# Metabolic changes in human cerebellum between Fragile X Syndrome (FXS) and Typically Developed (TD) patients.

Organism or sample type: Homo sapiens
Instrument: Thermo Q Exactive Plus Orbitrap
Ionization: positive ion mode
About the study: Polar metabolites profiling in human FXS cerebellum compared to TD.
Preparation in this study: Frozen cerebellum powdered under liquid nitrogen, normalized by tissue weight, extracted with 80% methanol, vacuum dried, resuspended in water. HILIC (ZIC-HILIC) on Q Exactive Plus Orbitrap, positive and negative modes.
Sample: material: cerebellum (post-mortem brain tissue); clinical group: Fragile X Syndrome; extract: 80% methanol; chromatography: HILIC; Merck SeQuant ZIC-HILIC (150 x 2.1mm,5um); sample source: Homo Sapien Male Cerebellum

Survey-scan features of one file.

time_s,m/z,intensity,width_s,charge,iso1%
101,133.063,1.9e4,13,-,-
101,194.154,1.7e4,9,-,-
101,100.040,1.6e4,15,-,-
103,850.783,2.5e4,35,-,-
103,171.142,2.4e4,16,-,-
103,167.107,2.3e4,54,-,-
103,350.326,2.3e4,9,-,-
103,127.073,2.1e4,41,-,-
103,466.410,2.1e4,12,-,-
103,105.074,1.9e4,6,-,-
103,134.081,1.9e4,13,-,-
104,339.311,3.5e4,62,-,-
104,166.086,3.0e4,29,-,-
106,182.009,3.0e4,44,-,-
107,212.106,5.1e4,50,-,-
107,212.118,3.9e4,95,-,-
107,243.186,3.9e4,15,-,-
107,280.096,3.3e4,7,-,-
107,155.047,2.7e4,16,-,-
109,233.915,1.1e5,10,-,-
109,183.186,7.5e4,19,-,-
109,382.041,6.5e4,12,-,-
109,82.066,2.3e4,18,-,-
109,308.279,2.1e4,34,-,-
109,214.180,1.8e4,18,-,-
110,826.675,1.2e5,13,1,41
110,808.665,7.5e4,13,1,55
110,792.670,3.7e4,10,1,69
110,904.653,3.2e4,6,-,-
112,532.355,1.6e5,9,1,39
112,810.681,1.1e5,16,1,56
112,890.638,1.1e5,9,1,59
112,906.636,6.6e4,10,-,-
112,808.558,5.4e4,7,-,-
112,403.298,5.1e4,22,-,-
112,504.323,3.4e4,6,-,-
112,824.696,3.3e4,15,-,-
112,370.233,2.5e4,85,-,-
113,850.251,1.3e5,9,-,-
113,854.575,1.1e5,10,1,42
113,812.542,9.3e4,12,1,47
113,932.620,8.3e4,7,-,-
113,814.557,8.1e4,13,-,-
113,876.559,7.0e4,10,-,-
113,599.504,6.9e4,10,-,-
113,828.690,5.7e4,12,1,48
113,882.605,5.5e4,9,-,-
113,902.574,4.5e4,9,-,-
113,814.675,4.1e4,9,-,-
113,908.646,4.1e4,12,-,-
113,582.207,4.0e4,7,-,-
113,651.534,3.8e4,7,-,-
113,212.081,3.7e4,53,-,-
113,206.025,3.5e4,48,-,-
113,928.589,3.5e4,6,-,-
113,372.256,3.2e4,18,-,-
113,859.530,3.0e4,9,-,-
113,853.803,3.0e4,38,-,-
113,328.296,2.2e4,22,-,-
113,201.160,2.2e4,19,-,-
115,776.232,2.3e5,9,1,67
115,463.130,2.0e5,9,1,40
115,577.519,1.8e5,12,1,41
115,762.528,1.6e5,9,1,40
115,480.157,1.5e5,9,1,34
115,445.120,1.5e5,7,1,44
115,851.251,1.2e5,9,1,80
115,924.270,9.2e4,7,1,75
115,816.573,7.6e4,9,1,47
115,887.563,6.9e4,10,1,66
115,818.589,6.8e4,13,-,-
115,840.573,6.8e4,12,1,54
115,508.188,6.3e4,7,-,-
115,149.045,5.5e4,9,-,-
115,551.503,5.3e4,12,-,-
115,78.723,4.3e4,7,-,-
115,625.519,4.3e4,6,-,-
115,603.534,4.0e4,7,-,-
115,87.839,4.0e4,7,-,-
115,684.202,3.7e4,29,-,-
115,350.206,3.5e4,10,-,-
115,431.330,3.5e4,16,-,-
115,846.478,3.4e4,9,-,-
115,434.170,3.1e4,7,-,-
115,796.737,2.9e4,26,-,-
115,854.707,2.5e4,6,-,-
115,256.175,2.2e4,16,-,-
115,810.525,2.2e4,6,-,-
115,522.597,2.1e4,22,-,-
116,223.064,2.1e5,10,-,-
116,297.082,1.5e5,10,-,-
116,389.111,1.4e5,10,1,37
116,605.550,7.7e4,13,1,38
116,190.071,6.9e4,9,-,-
116,300.200,6.2e4,12,-,-
116,610.184,5.5e4,15,-,-
116,219.174,5.5e4,26,-,-
116,647.458,4.9e4,13,-,-
116,828.556,4.2e4,7,-,-
116,215.158,4.1e4,97,-,-
